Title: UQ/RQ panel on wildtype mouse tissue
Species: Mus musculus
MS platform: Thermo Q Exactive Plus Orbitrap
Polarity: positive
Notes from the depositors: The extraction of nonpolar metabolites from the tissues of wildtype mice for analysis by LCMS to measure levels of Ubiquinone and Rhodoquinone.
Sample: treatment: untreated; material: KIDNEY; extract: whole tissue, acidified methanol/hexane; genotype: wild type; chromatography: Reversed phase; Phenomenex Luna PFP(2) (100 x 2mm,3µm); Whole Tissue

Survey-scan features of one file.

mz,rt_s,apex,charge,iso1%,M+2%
673.479,288,4.3e5,1,40,-
631.490,288,4.3e5,1,40,33
755.579,288,3.6e5,-,-,-
703.546,288,3.6e5,-,-,-
701.523,289,3.0e5,1,56,-
668.596,289,3.6e6,1,45,-
646.614,289,2.1e6,1,47,12
628.604,289,1.5e6,1,43,10
935.730,289,9.9e5,1,62,-
998.289,291,1.7e6,1,77,-
642.583,291,4.6e5,1,48,-
743.582,291,4.6e5,-,-,-
769.587,292,8.1e5,1,49,18
620.600,292,7.2e5,1,45,11
795.610,292,6.2e5,1,53,24
602.587,292,5.9e5,-,-,-
723.553,292,3.0e5,1,45,-
864.268,293,3.3e5,-,-,-
865.269,293,3.0e5,1,76,42
756.613,294,4.2e5,-,-,-
761.572,294,6.3e5,1,52,-
757.605,294,3.2e5,-,-,-
737.569,296,1.6e6,-,-,-
732.614,296,1.0e6,1,48,16
753.538,296,4.7e5,1,48,22
711.552,298,8.7e6,1,48,13
706.598,298,4.1e6,1,49,14
727.525,298,1.7e6,1,49,20
757.593,298,4.0e5,-,-,-
783.607,298,3.5e5,1,60,-
610.184,298,1.4e7,1,59,44
685.537,298,1.2e7,1,46,12
680.582,298,5.1e6,1,46,12
701.510,298,2.2e6,1,45,19
659.521,298,1.6e6,1,44,10
918.722,298,8.5e5,-,-,-
647.458,298,7.2e5,1,43,18
654.564,298,6.1e5,1,44,-
837.657,298,5.8e5,1,51,-
857.684,298,5.4e5,1,61,-
813.656,298,5.0e5,-,-,-
750.407,298,4.1e5,1,51,58
731.581,298,2.9e5,-,-,-
891.704,299,1.7e6,1,58,-
656.595,299,4.5e5,1,48,-
633.507,299,4.5e5,1,32,8
811.637,299,3.5e5,-,-,-
827.629,299,2.9e5,-,-,-
937.746,300,1.8e6,1,64,-
886.730,300,5.6e5,-,-,-
634.612,300,3.4e5,1,50,-
911.730,300,2.8e6,1,62,-
885.716,300,8.2e5,-,-,-
887.699,300,3.1e5,-,-,-
771.611,301,1.0e6,-,-,-
772.623,301,5.0e5,1,36,-
616.597,301,3.6e5,1,45,12
745.596,302,6.4e5,1,46,16
889.684,302,6.2e5,-,-,-
833.600,302,5.7e5,-,-,-
834.592,302,3.4e5,1,68,-
879.700,302,2.9e5,1,54,-
865.689,303,1.5e6,1,56,-
797.633,303,1.1e6,1,49,-
941.722,303,6.8e5,1,63,-
725.569,303,4.9e5,1,52,15
795.629,303,4.5e5,-,-,-
720.615,303,3.9e5,1,50,15
967.736,303,3.1e5,1,70,-
796.638,304,5.5e5,-,-,-
814.669,304,4.1e5,-,-,-
819.618,304,3.8e5,1,41,22
854.566,304,3.8e5,-,-,-
818.611,304,3.3e5,-,-,-
817.603,304,2.9e5,-,-,-
648.629,305,5.0e6,1,47,12
630.618,305,3.3e6,1,47,17
699.552,305,6.7e5,1,46,14
943.733,305,6.3e5,1,60,-
694.597,305,5.0e5,1,50,-
815.675,305,4.9e5,1,51,-
933.706,306,4.1e5,1,64,-
670.611,308,2.7e6,1,47,11
739.586,308,2.4e6,1,50,13
734.629,308,1.4e6,1,49,17
755.555,308,6.2e5,1,50,22
713.568,308,4.4e6,1,48,13
708.613,308,2.2e6,1,47,13
841.689,308,1.4e6,1,55,-
729.541,308,1.1e6,1,51,19
604.605,308,5.4e5,1,45,29
603.524,308,4.0e5,-,-,-
622.613,309,6.4e5,1,48,14
644.595,309,6.1e5,1,42,-
749.545,309,4.5e5,1,68,-
837.643,309,3.5e5,-,-,-
915.700,309,1.4e6,1,69,-
889.677,309,8.3e5,1,75,-
863.659,309,6.3e5,-,-,-
864.675,309,4.3e5,-,-,-
919.734,311,2.7e6,1,60,-
881.674,311,4.8e5,-,-,-
853.728,311,4.2e5,1,64,-
687.553,311,4.6e6,1,46,11
893.719,311,4.5e6,1,59,-
867.704,311,2.8e6,1,57,23
682.598,311,1.5e6,1,47,14
703.527,311,9.1e5,1,47,22
888.762,311,6.1e5,-,-,-
824.656,311,4.1e5,1,81,-
862.757,311,3.9e5,-,-,-
843.672,311,3.4e5,-,-,-
891.702,312,1.7e6,1,58,-
941.747,312,3.5e5,-,-,-
865.688,312,1.7e6,1,55,-
661.538,312,1.3e6,1,43,8
839.674,312,1.2e6,1,56,-
939.762,312,1.1e6,1,63,-
656.585,312,3.8e5,1,45,11
913.747,313,1.7e6,1,65,-
907.694,314,6.4e5,-,-,-
947.710,315,7.0e5,1,64,35
887.738,315,5.5e5,-,-,-
942.748,315,4.7e5,-,-,-
881.711,316,7.5e5,1,60,-
684.203,318,3.2e6,1,69,55
793.634,319,6.4e5,1,58,17
788.672,319,3.7e5,1,57,18
636.630,319,3.6e5,1,48,17
885.697,319,5.9e5,1,62,-
819.646,319,3.7e5,1,55,15
869.720,320,5.3e6,1,57,21
843.705,320,1.9e6,1,55,-
864.774,320,7.2e5,-,-,-
767.618,320,5.4e5,-,-,-
762.663,320,3.3e5,1,50,16
941.731,320,3.0e5,-,-,-
921.750,321,3.3e6,1,62,27
890.786,322,8.7e5,-,-,-
912.723,322,5.4e5,-,-,-
916.801,322,4.9e5,-,-,-
817.699,322,3.9e5,1,59,-
895.735,322,6.5e6,1,60,-
741.600,322,1.2e6,1,49,17
736.646,322,6.1e5,1,52,18
872.687,322,4.5e5,-,-,-
855.745,322,3.6e5,1,60,-
811.634,323,3.0e5,1,60,-
917.715,324,2.2e6,1,71,-
715.585,324,1.8e6,1,46,12
865.678,324,9.9e5,-,-,-
710.629,324,7.1e5,1,53,14
845.668,324,6.5e5,1,52,15
840.697,324,4.8e5,-,-,-
839.660,324,4.1e5,-,-,-
731.561,324,3.9e5,1,50,23
886.734,324,3.8e5,1,49,-
947.733,324,3.2e5,1,61,-
891.699,324,3.1e6,1,70,-
907.673,324,3.2e5,1,66,-
689.572,325,3.7e5,1,46,11
867.705,326,3.9e6,1,56,-
615.580,326,2.1e6,1,43,-
841.691,326,1.3e6,1,54,-
973.725,326,6.1e5,1,75,-
862.760,326,4.5e5,1,52,-
628.375,326,3.9e5,1,46,11
919.737,327,2.7e6,-,-,-
871.694,328,7.9e5,-,-,-
893.720,328,4.4e6,-,-,-
888.776,328,5.4e5,1,56,-
859.680,328,3.2e5,1,58,-
949.724,330,2.7e6,1,65,26
944.768,330,1.2e6,1,75,33
909.713,330,1.1e6,1,63,-
892.730,330,7.5e5,-,-,-
965.695,330,6.4e5,1,65,33
940.679,330,3.0e5,-,-,-
650.644,331,1.9e6,1,48,12
632.634,331,1.4e6,1,46,-
883.701,331,9.3e5,1,61,-
721.579,331,4.6e5,-,-,-
672.626,332,1.1e6,1,48,13
857.702,332,3.7e5,1,58,-
817.606,333,7.0e6,1,59,19
812.654,333,5.2e6,1,62,19
833.578,333,9.7e5,1,59,25
907.738,333,3.6e5,1,60,-
795.632,334,3.9e6,1,59,18
881.724,334,4.5e5,1,61,-
821.662,335,1.4e6,1,57,18
837.631,335,3.1e5,1,65,-
899.710,336,7.0e6,1,62,21
915.678,336,1.3e6,1,59,33
889.657,336,6.8e5,1,54,-
873.696,336,3.6e6,1,59,19
894.745,336,3.5e6,-,-,-
868.732,336,1.9e6,-,-,-
816.708,336,7.7e5,-,-,-
790.690,336,6.4e5,1,54,17
975.739,336,3.2e5,1,72,-
847.678,337,2.4e6,1,61,18
842.720,337,1.4e6,-,-,-
871.736,338,4.0e6,1,58,-
769.641,338,9.6e5,1,52,17
764.676,338,5.5e5,1,54,16
866.795,338,5.3e5,-,-,-
863.644,338,4.9e5,1,61,-
865.671,338,2.9e5,-,-,-
743.616,339,3.0e5,-,-,-
839.668,339,3.4e5,-,-,-
845.722,340,9.5e5,1,58,-
913.724,340,5.5e5,-,-,-
897.750,341,4.8e6,1,57,-
892.810,341,5.9e5,-,-,-
914.739,341,3.6e5,-,-,-
921.756,343,2.3e6,-,-,-
895.738,344,4.2e6,1,55,-
869.723,346,2.6e6,1,56,-
894.751,347,1.3e6,-,-,-
887.709,347,4.3e5,-,-,-
890.803,347,3.6e5,-,-,-
861.694,347,6.2e5,1,61,-
946.784,349,1.3e6,1,70,31
967.710,349,1.0e6,1,70,-
835.680,349,5.5e5,1,59,19
916.668,349,4.2e5,-,-,-
830.725,349,3.0e5,1,59,17
951.740,350,4.5e6,1,66,25
920.762,350,2.1e6,-,-,-
912.726,350,4.8e5,-,-,-
925.725,351,7.3e6,1,65,-
941.697,351,1.5e6,1,67,-
885.710,351,4.7e5,1,59,-
909.753,352,3.3e5,1,60,-
939.740,353,3.9e5,1,60,-
758.222,354,1.8e6,1,74,61
917.696,355,2.8e6,1,65,31
901.724,356,1.7e7,1,63,21
896.768,356,6.7e6,-,-,-
768.552,356,4.1e5,1,51,22
879.741,357,5.4e5,1,60,-
849.694,358,8.4e6,1,58,19
844.739,358,4.1e6,1,63,20
823.678,358,3.9e6,1,59,17
818.724,358,2.1e6,1,59,19
899.768,358,1.5e6,1,53,-
865.667,358,1.4e6,1,55,28
772.523,358,3.2e5,1,52,26
839.651,358,7.4e5,1,59,26
873.762,358,4.8e5,-,-,-
870.754,359,5.4e6,1,61,-
792.708,359,1.1e6,1,54,12
853.728,359,4.2e5,1,55,-
875.710,359,1.3e7,1,59,19
797.663,359,2.2e6,1,56,16
891.681,360,2.1e6,1,62,28
813.636,360,4.0e5,1,57,23
771.648,362,6.0e5,1,53,18
684.510,362,4.3e5,-,-,-
808.670,362,2.9e5,1,75,22
640.588,364,4.3e5,1,44,-
923.776,366,1.7e6,1,54,-
979.771,366,5.4e5,1,71,27
889.725,370,1.2e6,1,61,-
880.710,370,6.7e5,1,64,24
885.656,370,6.6e5,1,71,-
905.705,370,3.8e5,1,62,33
884.773,370,3.2e5,-,-,-
863.709,370,1.8e6,1,60,24
858.756,370,4.9e5,1,61,19
879.685,370,4.5e5,-,-,-
837.695,371,8.4e5,1,57,-
685.434,372,4.0e5,-,-,-
811.681,372,4.0e5,1,61,22
969.727,375,6.7e5,1,67,-
953.755,375,2.8e6,1,69,25
943.713,375,1.2e6,1,66,-
948.802,375,6.0e5,1,79,-
927.740,376,5.9e6,1,64,-
922.785,377,1.4e6,-,-,-
919.712,380,2.8e6,1,63,-
903.739,381,1.7e7,1,64,21
898.785,381,7.6e6,1,65,24
881.756,381,6.9e5,1,53,22
601.519,382,1.2e6,1,41,-
600.509,383,3.3e5,-,-,-
872.770,384,8.8e6,1,63,21
855.743,385,7.3e5,1,55,21
877.725,386,1.8e7,1,61,19
851.710,386,9.5e6,1,59,18
846.755,386,4.7e6,1,60,20
893.699,387,3.0e6,1,59,-
867.684,387,1.5e6,1,60,-
820.739,387,2.7e6,1,56,19
825.694,388,5.8e6,1,56,17
841.668,388,1.1e6,1,55,24
794.724,389,5.7e5,1,55,-
799.679,390,1.4e6,1,53,17
815.654,390,3.1e5,1,58,27
955.771,393,1.0e6,1,68,25
668.619,393,9.4e5,1,45,13
929.755,393,2.6e6,1,64,-
945.726,393,7.1e5,1,66,-
971.739,395,3.1e5,-,-,-
917.755,398,6.1e5,1,64,-
891.741,399,2.6e6,1,61,-
907.715,399,8.3e5,1,63,31
638.608,399,6.4e5,1,46,-
886.789,399,6.3e5,1,62,23
666.639,399,3.4e5,1,45,-
865.726,399,3.2e6,1,59,24
881.699,399,9.6e5,1,60,28
860.772,399,8.0e5,1,61,20
834.756,401,3.5e5,1,57,21
839.711,402,1.5e6,1,56,22
855.683,403,5.0e5,1,55,26
685.435,403,4.7e5,1,45,12
813.698,404,3.0e5,1,57,21
696.650,404,7.1e5,1,49,-
832.241,406,1.0e6,1,77,68
973.744,407,3.3e5,1,61,-
947.735,408,4.8e5,1,65,30
931.769,409,1.7e6,1,66,23
921.729,410,3.2e6,1,65,30
926.816,410,5.6e5,1,66,-
905.755,410,1.6e7,1,65,21
900.801,412,6.5e6,1,66,23
603.532,412,4.8e5,1,36,12
601.520,413,1.0e6,1,45,-
874.786,415,8.7e6,1,61,20
857.759,416,3.1e5,1,56,18
879.741,416,1.9e7,1,61,20
895.714,416,3.7e6,1,61,27
853.726,419,1.0e7,1,57,18
848.771,419,4.3e6,1,57,18
822.755,420,9.9e5,1,56,18
869.700,421,2.3e6,1,59,28
827.710,421,2.7e6,1,58,18
843.684,421,6.6e5,1,60,27
877.721,427,3.6e5,1,60,-
903.735,427,3.1e5,1,61,-
919.771,430,8.0e5,1,63,-
935.741,430,3.6e5,-,-,-
893.757,432,2.3e6,1,63,-
909.730,432,9.8e5,1,60,31
888.804,432,5.1e5,1,59,24
867.743,435,1.4e6,1,60,-
883.715,435,6.5e5,1,61,30
862.788,435,3.4e5,1,61,22
841.728,437,4.0e5,1,58,-
949.759,445,9.6e5,1,66,32
933.787,446,2.5e6,1,67,23
928.835,446,7.7e5,1,66,28
975.761,446,3.4e5,1,64,25
923.745,447,3.3e6,1,62,28
907.772,449,1.0e7,1,63,21
902.818,450,4.1e6,1,62,22
603.534,450,5.5e5,1,43,-
876.802,453,4.4e6,1,61,20
881.757,453,1.0e7,1,61,19
897.731,454,3.1e6,1,61,28
850.788,457,1.1e6,1,56,-
855.742,459,3.2e6,1,60,19
871.716,459,1.2e6,1,61,26
905.754,463,3.1e5,-,-,-
906.260,467,4.7e5,1,90,82
879.743,467,4.5e5,-,-,-
921.781,472,5.0e5,-,-,-
922.783,473,3.3e5,-,-,-
895.756,475,6.8e5,1,62,-
911.743,475,3.6e5,1,65,37
951.778,494,5.7e5,1,64,31
935.805,495,1.1e6,1,64,22
685.436,497,4.4e5,-,-,-
905.855,500,3.6e5,-,-,-
909.790,500,2.8e6,1,62,21
925.762,500,1.4e6,1,63,29
904.841,500,5.9e5,-,-,-
899.748,509,3.9e5,1,59,34
883.776,509,6.7e5,1,59,-
828.561,582,6.3e5,1,47,-
795.517,582,3.1e5,-,-,-
772.528,582,8.6e6,1,50,-
775.533,582,3.4e5,-,-,-
830.431,582,3.2e5,1,49,-
752.559,582,2.0e6,1,50,-
776.558,582,1.8e6,1,50,-
770.565,582,1.7e6,1,30,-
788.500,582,1.0e6,1,59,-
825.467,583,6.7e5,1,66,43
829.427,583,5.1e5,-,-,-
821.438,583,7.6e5,1,65,38
824.462,583,3.8e5,-,-,-
812.633,584,9.3e5,1,44,-
820.431,584,4.5e5,-,-,-
784.578,584,4.0e5,-,-,-
788.515,585,7.8e5,-,-,-
811.624,585,3.3e5,-,-,-
738.508,585,2.5e6,1,46,-
